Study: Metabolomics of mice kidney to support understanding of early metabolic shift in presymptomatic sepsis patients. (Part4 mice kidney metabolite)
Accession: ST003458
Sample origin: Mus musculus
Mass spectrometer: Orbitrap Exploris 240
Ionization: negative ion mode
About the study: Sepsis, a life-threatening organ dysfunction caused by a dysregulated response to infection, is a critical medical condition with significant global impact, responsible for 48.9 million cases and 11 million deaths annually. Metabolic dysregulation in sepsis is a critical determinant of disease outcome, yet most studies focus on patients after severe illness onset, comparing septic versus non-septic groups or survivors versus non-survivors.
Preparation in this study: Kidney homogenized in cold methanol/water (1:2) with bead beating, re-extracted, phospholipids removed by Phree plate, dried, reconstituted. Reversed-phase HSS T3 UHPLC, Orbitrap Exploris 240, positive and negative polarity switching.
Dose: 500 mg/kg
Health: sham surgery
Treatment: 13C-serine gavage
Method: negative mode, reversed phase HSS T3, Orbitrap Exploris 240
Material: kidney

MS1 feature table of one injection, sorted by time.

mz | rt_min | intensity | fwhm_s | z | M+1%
343.198 | 5.19 | 1.1e5 | 3 | - | -
413.917 | 5.19 | 9.7e4 | 2 | - | -
387.969 | 5.19 | 9.3e4 | 3 | - | -
182.046 | 5.19 | 7.3e4 | 3 | - | -
485.284 | 5.20 | 9.2e4 | 3 | - | -
126.881 | 5.21 | 1.9e5 | 18 | - | -
373.173 | 5.21 | 1.0e5 | 3 | - | -
357.225 | 5.21 | 6.1e4 | 3 | - | -
255.822 | 5.22 | 1.1e5 | 24 | - | -
275.880 | 5.22 | 5.2e4 | 25 | - | -
308.125 | 5.23 | 2.3e5 | 3 | - | -
195.811 | 5.23 | 1.0e5 | 14 | - | -
209.834 | 5.23 | 9.3e4 | 25 | - | -
187.873 | 5.23 | 5.8e4 | 24 | - | -
332.031 | 5.24 | 2.2e5 | 3 | - | -
322.002 | 5.24 | 2.2e5 | 3 | - | -
311.974 | 5.24 | 2.1e5 | 3 | - | -
371.071 | 5.24 | 1.5e5 | 3 | - | -
313.971 | 5.24 | 1.3e5 | 3 | - | -
323.999 | 5.24 | 7.4e4 | 3 | - | -
402.113 | 5.24 | 5.6e4 | 3 | - | -
153.913 | 5.24 | 5.4e4 | 25 | - | -
286.026 | 5.24 | 5.1e4 | 3 | - | -
123.878 | 5.24 | 5.0e4 | 24 | - | -
142.051 | 5.25 | 3.7e5 | 3 | 1 | 7
266.090 | 5.25 | 2.3e5 | 3 | - | -
286.973 | 5.25 | 1.5e5 | 3 | - | -
276.945 | 5.25 | 1.3e5 | 3 | - | -
558.290 | 5.25 | 7.4e4 | 3 | - | -
266.916 | 5.25 | 6.8e4 | 3 | - | -
231.947 | 5.25 | 6.4e4 | 3 | - | -
312.921 | 5.25 | 6.0e4 | 3 | - | -
257.078 | 5.25 | 6.0e4 | 3 | - | -
241.976 | 5.25 | 5.7e4 | 3 | - | -
302.892 | 5.25 | 5.7e4 | 3 | - | -
279.996 | 5.25 | 5.4e4 | 3 | - | -
267.924 | 5.25 | 4.8e4 | 3 | - | -
281.114 | 5.26 | 2.3e5 | 3 | - | -
189.870 | 5.26 | 4.7e4 | 16 | - | -
163.847 | 5.28 | 1.2e5 | 24 | - | -
